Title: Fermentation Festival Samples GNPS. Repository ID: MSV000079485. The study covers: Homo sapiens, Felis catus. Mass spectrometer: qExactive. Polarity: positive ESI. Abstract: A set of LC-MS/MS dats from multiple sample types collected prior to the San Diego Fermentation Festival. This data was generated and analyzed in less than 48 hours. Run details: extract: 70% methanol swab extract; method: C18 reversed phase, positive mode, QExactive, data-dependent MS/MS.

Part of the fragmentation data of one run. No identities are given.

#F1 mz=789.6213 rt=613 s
peak_mz, Intensity
109.101, 20
125.096, 21
189.112, 28
211.094, 446
227.127, 117
248.855, 16
249.110, 76
284.296, 82
285.297, 19
372.885, 17
491.899, 17
505.349, 394
533.380, 214
577.498, 20
579.532, 154
601.514, 107
655.433, 16
703.102, 16
789.622, 999

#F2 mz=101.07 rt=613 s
peak_mz, Intensity
101.035, 613
101.071, 999
101.079, 148
101.108, 311

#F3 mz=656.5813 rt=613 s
peak_mz, Intensity
109.101, 204
111.117, 53
123.117, 117
125.133, 23
137.132, 79
151.148, 31
165.163, 19
211.206, 46
221.225, 27
239.237, 211
267.268, 16
313.273, 26
355.284, 195
383.315, 999
411.347, 105
447.348, 18
551.503, 331

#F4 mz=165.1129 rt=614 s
peak_mz, Intensity
102.071, 10
105.034, 14
107.061, 96
109.076, 43
110.072, 41
111.080, 24
111.092, 120
112.087, 10
119.086, 17
121.076, 20
122.072, 116
123.067, 104
123.092, 120
124.051, 42
124.087, 492
125.095, 86
136.086, 25
137.060, 42
137.096, 16
138.102, 86
147.080, 18
148.087, 369
165.113, 999

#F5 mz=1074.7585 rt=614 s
peak_mz, Intensity
147.119, 101
163.867, 65
171.014, 163
196.892, 83
197.011, 130
198.991, 85
213.007, 271
214.986, 125
229.001, 999
232.996, 82
254.963, 113
267.089, 131
272.977, 87
281.105, 163
325.079, 112
418.980, 82
601.482, 697
769.677, 301

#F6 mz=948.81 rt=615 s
peak_mz, Intensity
197.011, 134
198.991, 93
213.006, 312
214.986, 314
229.001, 999
232.997, 109
240.983, 143
247.012, 223
248.990, 56
254.962, 200
254.999, 240
256.978, 116
267.090, 172
268.978, 155
270.993, 77
272.972, 35
281.104, 185
283.085, 101
297.099, 116
299.079, 95
325.077, 240
339.093, 98
409.169, 33
435.276, 153
449.294, 79
493.269, 122
601.485, 757
769.673, 749

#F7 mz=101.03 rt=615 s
peak_mz, Intensity
101.035, 529
101.071, 999
101.079, 140
101.108, 245

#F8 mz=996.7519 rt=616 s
peak_mz, Intensity
147.119, 492
197.011, 176
209.048, 338
213.006, 246
214.985, 254
229.001, 999
240.983, 78
247.012, 230
254.961, 293
254.999, 207
267.090, 263
268.978, 170
281.104, 325
283.085, 210
293.140, 419
297.100, 196
299.079, 98
325.076, 506
339.057, 84
339.092, 313
341.070, 85
341.108, 95
379.250, 186
409.171, 432
411.186, 100
433.298, 541
493.264, 159
601.486, 745

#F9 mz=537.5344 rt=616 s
peak_mz, Intensity
167.055, 13
281.295, 227
282.279, 999
299.061, 42
299.305, 118
300.062, 22

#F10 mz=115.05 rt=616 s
peak_mz, Intensity
115.050, 566
115.076, 183
115.087, 189
115.095, 999
115.123, 184

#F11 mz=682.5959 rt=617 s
peak_mz, Intensity
107.086, 27
109.101, 308
111.117, 33
119.930, 16
121.101, 66
123.117, 178
135.116, 144
137.133, 86
149.132, 85
151.148, 23
163.148, 33
165.163, 38
168.801, 16
239.236, 142
247.242, 32
265.252, 157
313.271, 17
383.315, 999
409.331, 684
411.349, 17
447.341, 22
448.347, 16
577.518, 391
614.038, 19
647.022, 20

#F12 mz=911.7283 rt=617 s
peak_mz, Intensity
112.048, 10
282.825, 9
300.223, 9
308.333, 10
319.224, 270
321.240, 14
613.478, 325
614.481, 34
615.493, 208
655.490, 341
676.262, 9
751.151, 10
774.612, 10
794.049, 10
911.729, 999

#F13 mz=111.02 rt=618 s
peak_mz, Intensity
110.071, 44
111.044, 7
111.055, 10
111.068, 25
111.092, 999

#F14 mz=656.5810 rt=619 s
peak_mz, Intensity
109.101, 208
111.117, 55
112.985, 13
123.117, 118
137.132, 67
151.148, 22
165.162, 14
211.204, 23
239.236, 196
255.935, 15
260.833, 15
261.013, 13
355.284, 261
383.315, 999
403.408, 14
411.345, 85
551.504, 237

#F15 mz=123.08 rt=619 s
peak_mz, Intensity
112.225, 26
123.079, 999

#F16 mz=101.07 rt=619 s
peak_mz, Intensity
101.035, 623
101.071, 999
101.079, 164
101.108, 267

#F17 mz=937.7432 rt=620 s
peak_mz, Intensity
104.966, 7
123.117, 8
197.012, 12
198.991, 12
199.172, 7
213.006, 49
214.986, 64
215.929, 7
229.001, 129
232.995, 8
247.012, 14
248.990, 8
251.236, 9
319.224, 322
321.240, 11
359.257, 13
639.495, 380
641.511, 226
655.490, 351
937.744, 999

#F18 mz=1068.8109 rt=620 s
peak_mz, Intensity
147.120, 258
197.011, 193
213.006, 215
214.986, 211
229.001, 973
232.995, 108
240.982, 83
247.012, 198
248.990, 69
254.962, 229
254.998, 222
267.089, 271
268.978, 85
281.104, 393
283.083, 198
297.101, 249
299.080, 90
325.042, 57
325.076, 446
339.093, 228
341.109, 60
409.170, 251
411.185, 92
433.298, 999
495.274, 70
509.291, 61
601.485, 856
815.039, 68

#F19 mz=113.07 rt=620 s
peak_mz, Intensity
111.858, 18
113.071, 718
113.084, 137
113.090, 758
113.107, 999

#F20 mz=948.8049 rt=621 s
peak_mz, Intensity
197.011, 162
198.991, 65
213.006, 270
214.985, 327
229.001, 999
230.981, 61
232.996, 137
240.983, 127
247.012, 208
248.990, 62
254.962, 195
254.999, 180
256.978, 91
267.089, 186
268.978, 101
270.994, 85
281.105, 167
283.084, 136
297.100, 105
299.078, 88
325.076, 223
339.092, 101
435.278, 139
449.292, 69
493.264, 87
577.358, 68
601.485, 619
769.672, 637

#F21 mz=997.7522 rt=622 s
peak_mz, Intensity
147.120, 534
209.048, 438
213.006, 358
214.986, 369
229.001, 999
230.001, 276
247.012, 237
254.962, 296
254.998, 271
256.978, 169
267.090, 272
268.978, 168
281.106, 386
283.084, 200
293.141, 307
294.144, 157
297.100, 245
325.076, 456
326.077, 266
339.092, 322
340.094, 193
379.252, 163
409.171, 267
410.173, 292
433.297, 607
434.299, 468
601.489, 478
602.488, 708

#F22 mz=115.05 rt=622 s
peak_mz, Intensity
115.050, 521
115.075, 211
115.087, 195
115.095, 999
115.123, 184
115.131, 36

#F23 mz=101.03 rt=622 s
peak_mz, Intensity
101.035, 603
101.071, 999
101.079, 158
101.108, 240

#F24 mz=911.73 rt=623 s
peak_mz, Intensity
110.045, 7
262.003, 6
279.230, 7
313.271, 7
319.224, 333
321.241, 12
359.257, 9
501.608, 7
613.479, 346
615.495, 238
654.490, 9
655.490, 354
775.442, 8
911.728, 999

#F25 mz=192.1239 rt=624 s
peak_mz, Intensity
109.076, 197
110.071, 354
111.079, 183
111.091, 31
112.087, 150
119.049, 105
122.071, 38
124.087, 64
134.071, 63
136.087, 47
138.102, 35
149.082, 113
150.102, 162
151.098, 485
152.105, 139
165.113, 39
175.097, 316
192.124, 999

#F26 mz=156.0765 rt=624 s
peak_mz, Intensity
110.072, 999
114.066, 125
139.074, 241
156.080, 130

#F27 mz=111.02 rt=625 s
peak_mz, Intensity
110.072, 45
111.044, 9
111.057, 14
111.068, 27
111.092, 999

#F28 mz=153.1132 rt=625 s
peak_mz, Intensity
100.014, 10
101.011, 38
107.086, 19
109.076, 23
109.101, 20
110.071, 107
111.067, 20
111.080, 67
111.092, 189
112.036, 40
112.087, 999
117.960, 50
126.102, 11
135.117, 10
135.970, 28
136.087, 268
153.113, 498

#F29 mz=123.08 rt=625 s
peak_mz, Intensity
104.457, 38
114.901, 32
123.079, 999

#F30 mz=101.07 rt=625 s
peak_mz, Intensity
101.035, 654
101.071, 999
101.108, 299
